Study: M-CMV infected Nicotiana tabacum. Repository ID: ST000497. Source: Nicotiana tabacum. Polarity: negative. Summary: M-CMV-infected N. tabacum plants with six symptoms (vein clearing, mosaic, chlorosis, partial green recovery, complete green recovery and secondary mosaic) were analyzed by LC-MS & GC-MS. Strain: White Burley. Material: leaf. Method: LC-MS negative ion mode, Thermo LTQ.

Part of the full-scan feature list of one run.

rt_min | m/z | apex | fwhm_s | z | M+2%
1.38 | 533.3 | 1.6e3 | 2 | 1 | -
1.38 | 261.0 | 1.5e3 | 6 | - | -
1.38 | 313.1 | 1.1e3 | 4 | - | -
1.38 | 433.3 | 1.0e3 | 3 | - | -
1.38 | 265.1 | 9.9e2 | 3 | - | -
1.38 | 266.4 | 9.0e2 | 4 | - | -
1.38 | 191.1 | 6.2e3 | 3 | - | -
1.38 | 194.9 | 4.7e3 | 3 | 1 | -
1.38 | 286.4 | 3.2e3 | 4 | - | -
1.38 | 251.1 | 2.8e3 | 2 | - | -
1.38 | 267.0 | 2.6e3 | 2 | - | -
1.38 | 205.1 | 2.4e3 | 3 | - | -
1.38 | 264.3 | 1.5e3 | 3 | - | -
1.38 | 439.4 | 1.1e3 | 2 | - | -
1.38 | 374.1 | 1.1e3 | 3 | - | -
1.39 | 194.1 | 2.5e3 | 2 | - | -
1.39 | 192.2 | 2.4e3 | 9 | - | -
1.40 | 344.1 | 4.3e3 | 2 | - | -
1.40 | 419.2 | 1.7e3 | 3 | - | -
1.40 | 188.1 | 1.3e3 | 3 | - | -
1.40 | 309.2 | 1.1e3 | 4 | - | -
1.40 | 248.6 | 9.1e2 | 4 | - | -
1.40 | 324.2 | 9.1e2 | 2 | - | -
1.41 | 308.2 | 2.2e3 | 4 | - | -
1.41 | 319.4 | 1.2e3 | 5 | - | -
1.41 | 249.1 | 1.0e3 | 9 | - | -
1.41 | 216.1 | 8.7e2 | 3 | - | -
1.42 | 192.8 | 5.3e3 | 32 | - | -
1.42 | 323.2 | 2.9e3 | 2 | - | -
1.42 | 359.2 | 1.5e3 | 2 | - | -
1.42 | 330.1 | 7.0e2 | 5 | - | -
1.43 | 437.1 | 1.2e3 | 2 | 1 | -
1.43 | 315.1 | 1.1e3 | 3 | - | -
1.43 | 302.1 | 1.1e3 | 3 | - | -
1.43 | 300.2 | 7.2e2 | 4 | - | -
1.44 | 317.7 | 1.1e3 | 9 | - | -
1.44 | 278.5 | 8.2e2 | 4 | - | -
1.44 | 270.1 | 7.3e2 | 5 | - | -
1.45 | 293.1 | 4.8e3 | 3 | - | -
1.45 | 421.2 | 4.1e3 | 1 | 1 | -
